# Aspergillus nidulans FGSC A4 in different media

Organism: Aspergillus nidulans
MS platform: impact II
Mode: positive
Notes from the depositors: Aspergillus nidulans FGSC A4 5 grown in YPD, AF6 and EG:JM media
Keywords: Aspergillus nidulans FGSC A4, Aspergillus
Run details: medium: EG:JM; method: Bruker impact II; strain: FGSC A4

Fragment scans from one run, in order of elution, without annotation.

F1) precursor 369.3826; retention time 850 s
dominant: 324.324 | major: 137.102,283.261 | minor: 284.264,320.254,325.328 | trace: 138.105,153.097,194.111,244.154,256.261,280.150,308.292,321.257,326.331,366.262,369.388

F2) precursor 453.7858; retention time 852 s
dominant: 243.882,268.061,318.791,450.468 | major: 155.103,158.006,170.006,172.021,183.996,194.110,212.234,227.197,232.115,239.146,244.044,245.877,254.045,256.260,269.063,283.261,316.795,318.238,322.247,328.798,330.794,332.792,345.174,353.767,355.764,361.169,435.336,451.214,451.253 | minor: 157.986,267.087,346.808

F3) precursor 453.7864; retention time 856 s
dominant: 318.791,328.797 | major: 133.080,155.102,155.987,158.005,162.985,169.012,170.000,172.021,173.008,198.040,209.047,226.063,240.078,243.880,254.045,256.262,274.798,277.215,306.276,310.156,316.795,329.797,330.796,332.791,339.806,357.817,363.788,364.818,371.777,450.468,451.250 | minor: 170.113,184.018,246.805

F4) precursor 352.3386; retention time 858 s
dominant: 254.866 | major: 137.102,164.868,194.111,210.876,349.182 | minor: 159.963,165.869,168.863,172.857,172.975,196.858,199.868,202.868,203.860,210.074,212.865,214.872,215.861,221.852,230.866,234.106,235.869,239.862,248.828,252.871,255.865,257.874,258.861,272.880,275.198,289.790,290.889,293.209,299.784,350.229

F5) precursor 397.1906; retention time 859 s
dominant: 311.292 | major: 141.954,141.965,158.149,169.998,184.014,283.261,295.272,296.294,393.208,394.215 | minor: 123.991,127.987,137.101,142.002,149.935,154.999,155.983,159.965,166.998,169.015,170.990,172.858,173.005,181.013,195.063,198.997,227.055,240.030,262.055,288.799,306.759,307.131,312.297,318.788,379.311

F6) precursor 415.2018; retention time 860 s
dominant: 154.998,169.013,226.049,239.057,413.324 | major: 137.102,156.134,159.963,166.999,181.013,187.903,195.030,198.032,212.035,214.893,225.043,227.056,228.064,229.855,244.059,245.031,246.858,254.086,258.039,272.055,274.799,280.864,284.787,293.863,295.193,306.277,308.293,318.786,331.837,372.173,396.419

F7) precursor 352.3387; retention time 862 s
dominant: 172.857,190.868,200.863,239.862,254.865,349.182 | major: 133.096,155.983,158.954,164.869,168.862,169.864,171.005,183.031,185.889,191.992,199.865,202.866,203.897,206.962,221.853,224.831,226.892,230.885,232.767,236.123,240.851,241.882,248.867,258.862,289.788,350.183 | minor: 201.863,212.976,265.859,280.832

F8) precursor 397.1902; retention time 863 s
dominant: 141.953,169.997,184.014 | major: 117.086,140.981,142.001,154.998,155.982,159.940,169.014,172.858,260.805,290.795,295.273,296.291,296.760,306.758,311.294,314.773 | minor: 153.014,166.003,168.005,170.990,183.028,185.005,187.022,197.046,198.030,199.020,230.861,242.793,253.996,258.103,283.263,317.785,379.311

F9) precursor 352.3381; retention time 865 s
dominant: 172.857,185.889,190.868,232.767 | major: 143.970,144.941,150.008,154.998,156.862,168.863,172.974,173.865,174.950,194.112,198.870,200.860,200.985,201.862,201.987,203.859,203.901,221.853,224.198,224.828,226.889,239.788,239.860,242.049,245.224,250.779,254.866,255.865,258.860,289.791,299.782,349.181

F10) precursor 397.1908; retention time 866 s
dominant: 141.964,169.997 | major: 113.970,127.986,137.089,140.023,142.001,154.996,155.980,158.150,158.991,159.964,173.005,184.015,188.008,195.030,200.983,213.040,234.859,236.831,237.053,240.028,253.996,278.751,279.802,280.808,296.764,305.782,306.758,309.150,310.156,311.291 | minor: 135.991,151.998,166.016,185.006

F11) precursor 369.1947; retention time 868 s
dominant: 244.788,262.800,268.263,272.797,280.810 | major: 169.998,172.859,192.956,196.014,197.865,201.861,242.794,245.793,283.868,324.322 | minor: 137.101,141.967,155.983,168.863,174.947,181.012,184.013,184.860,188.007,190.868,202.954,213.862,214.866,220.860,224.832,250.846,253.084,274.804,308.290,318.791,320.254

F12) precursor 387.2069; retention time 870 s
dominant: 149.018 | major: 244.790 | minor: 117.086,127.987,131.925,141.064,141.990,153.988,154.996,155.982,162.829,164.935,169.011,169.999,173.865,194.110,195.819,201.860,211.846,217.856,224.833,238.059,240.864,253.837,253.885,255.828,264.053,272.797,273.063,283.028,291.790,297.810,314.774,315.857,350.379,383.311

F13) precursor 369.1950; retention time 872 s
dominant: 244.788,268.260,272.798,280.811 | major: 113.958,143.954,149.934,155.983,162.828,172.856,184.014,185.890,191.854,199.865,201.860,202.953,207.827,208.880,209.831,210.029,224.826,235.833,240.823,245.790,248.853,253.085,255.829,262.802,267.103,273.838,280.832,286.745,296.759,298.815,306.757,324.324

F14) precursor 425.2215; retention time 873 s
dominant: 131.923,137.102,169.998 | major: 133.044,141.967,143.981,155.981,172.857,182.020,184.013,185.980,188.009,198.029,212.047,327.040 | minor: 129.965,139.986,149.041,157.961,168.053,173.007,174.949,224.032,224.116,225.035,226.061,226.889,239.069,240.079,254.047,254.092,295.188,296.763,310.157,311.164,315.779

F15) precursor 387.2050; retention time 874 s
dominant: 149.019 | major: 159.963,174.988,201.861,218.862,224.099,231.885,240.805,264.056,283.262,383.314 | minor: 131.923,142.936,174.943,186.030,195.921,207.029,207.838,210.857,214.798,220.854,225.054,235.863,235.888,238.824,244.057,255.825,264.855,268.105,268.799,272.876,304.825,305.207,306.857,323.872,347.819

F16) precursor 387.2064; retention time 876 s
dominant: 149.019 | major: 383.311 | minor: 129.048,137.958,164.931,171.977,175.972,176.921,178.920,179.101,191.833,195.822,198.869,200.865,202.891,207.839,208.856,209.950,213.829,216.861,219.851,220.861,226.844,236.906,239.876,244.791,245.791,254.865,257.834,262.800,264.851,265.851,276.088,309.149,309.239,384.334

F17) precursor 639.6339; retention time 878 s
dominant: 311.312,313.273,329.320 | major: 133.044,149.039,185.166,309.146,312.314,330.320,639.632 | minor: 119.030,135.022,157.137,172.153,175.145,178.995,193.011,239.057,295.280,308.759,311.871,315.873,316.797,330.790,337.185,346.969,381.803,384.913,393.705,405.319,422.712,438.728,442.682,446.687,473.119,605.424

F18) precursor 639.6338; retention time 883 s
dominant: 311.312,329.322 | major: 133.045,149.039,241.231,313.273 | minor: 119.028,127.089,157.136,178.998,213.199,225.039,227.214,228.213,245.225,248.008,276.040,281.265,295.279,296.281,301.286,307.119,309.300,311.861,312.314,331.800,338.188,388.213,405.329,461.126,476.651,478.109,554.147,560.052,566.998,639.631

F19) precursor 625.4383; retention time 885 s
dominant: 299.255,309.150,355.068 | major: 221.083,311.164,318.790,330.848,335.188,341.016,370.204,388.216,479.105,491.861,622.023 | minor: 118.085,169.996,194.036,267.889,302.241,319.775,350.718,356.071,357.958,365.969,370.814,400.988,412.097,419.218,429.888,433.879,449.118,452.811,459.090,464.137,495.723,499.659

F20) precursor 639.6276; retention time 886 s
dominant: 639.632 | minor: 311.312,329.321 | trace: 133.044,310.155,313.271,330.321,338.190,339.193,346.110,371.314,372.315,387.306,403.764,405.318,505.364,507.318,508.336,510.684,524.097,529.091,535.745,556.639,568.664,591.186,595.434,598.407,601.147,603.380,604.047,605.426,606.430,607.427,616.978,619.976,625.623

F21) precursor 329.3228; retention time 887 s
dominant: 162.828,244.796,262.806,277.837 | major: 141.953,155.000,164.825,168.864,169.013,170.862,182.837,184.857,192.832,197.866,199.858,200.863,201.861,202.870,206.943,207.041,207.829,207.871,210.843,212.863,213.817,213.860,225.803,225.837,225.900,227.802,231.857,235.832,249.830,262.005 | minor: 148.928,197.798

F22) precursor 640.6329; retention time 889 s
dominant: 311.311,329.321 | major: 119.029,133.044,135.023,149.040,157.136,309.150,312.315,313.295 | minor: 115.088,127.086,134.046,185.169,244.031,255.246,259.241,261.999,273.257,295.281,307.116,309.294,310.157,311.162,313.273,316.794,330.323,337.186,338.191,379.783,381.139,385.142,387.307,388.803,405.322,469.741

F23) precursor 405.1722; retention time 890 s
dominant: 310.157,328.168,369.196,387.206 | major: 240.078,254.092,268.110,346.179,364.190 | minor: 149.934,185.077,198.029,210.052,212.046,226.061,252.097,259.149,266.112,276.895,282.126,284.142,308.141,308.163,326.172,327.175,339.162,341.234,344.180,362.193,362.781,363.161,367.202,368.237,380.792,385.207,386.246

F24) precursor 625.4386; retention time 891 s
dominant: 355.067,370.205,389.216 | major: 143.085,156.976,219.004,253.016,256.059,257.867,275.082,282.053,299.256,309.147,310.158,323.029,326.043,328.157,329.175,337.179,338.978,339.200,371.100,371.205,373.741,388.212,408.794,436.808,437.085,453.818,457.122,477.655,527.161,528.106,565.040,566.248,572.168

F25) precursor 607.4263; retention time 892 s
dominant: 169.995,198.029,281.049,310.157,311.164,329.177,356.068 | major: 148.018,177.987,184.013,226.064,240.079,250.855,254.093,262.002,266.995,275.883,282.983,306.867,309.150,312.172,336.761,337.181,339.198,347.816,351.130,355.070,368.912,406.923,410.082,419.089,427.085,429.099,445.099,489.115,507.124

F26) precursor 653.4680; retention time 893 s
dominant: 639.631 | major: 640.633 | minor: 240.057,310.159,311.158,325.287,330.336,336.175,373.253,383.315,503.716,539.008,540.095,555.850,566.144,566.751,567.404,567.738,575.536,585.414,595.660,599.074,603.422,608.429,608.998,610.992,613.996,615.011,622.140,626.439,627.448,635.468,641.628,642.634,651.186,653.471

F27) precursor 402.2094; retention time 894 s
dominant: 115.950,131.923,149.936,169.996,173.980,185.075,187.015,201.862,210.068,236.830,255.807,286.783,323.225,355.190 | major: 195.954,210.034,212.233,219.969,220.841,237.079,238.830,241.073,243.998,259.101,263.996,272.853,273.837,279.111,279.219,286.867,288.779,296.140,309.108,317.853,319.175,343.015

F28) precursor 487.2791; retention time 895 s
dominant: 406.147,443.232,444.254,461.246 | major: 233.984,310.157,369.192,387.204,424.159,442.167,445.261,447.172,465.184 | minor: 215.974,240.078,245.977,313.861,322.193,336.174,338.187,367.776,379.779,385.212,386.222,402.190,409.142,427.089,428.048,430.239,445.103,445.235,445.755,446.205,446.763,448.101,467.117

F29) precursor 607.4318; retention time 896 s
dominant: 169.997,184.014,310.156,311.166,329.174,355.071 | major: 155.981,185.018,198.028,221.082,226.063,250.998,254.093,281.053,309.148,312.173,318.792,330.177,331.796,339.192,347.187,357.073,411.218,417.053,419.060,425.089,446.096,499.140 | minor: 301.878,337.181,356.811,390.828,406.812,413.220,425.859,528.049

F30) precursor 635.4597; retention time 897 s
dominant: 133.044,255.246,311.311,329.321 | major: 149.040,157.137,169.996,178.996,199.183,287.275,295.280,307.119,310.158,318.790,336.171,337.182,338.186,382.254,387.314,412.786,507.315,605.423 | minor: 268.111,294.125,311.165,312.173,312.312,324.122,354.880,363.790,411.751,455.706,462.109,471.951,521.647,615.418
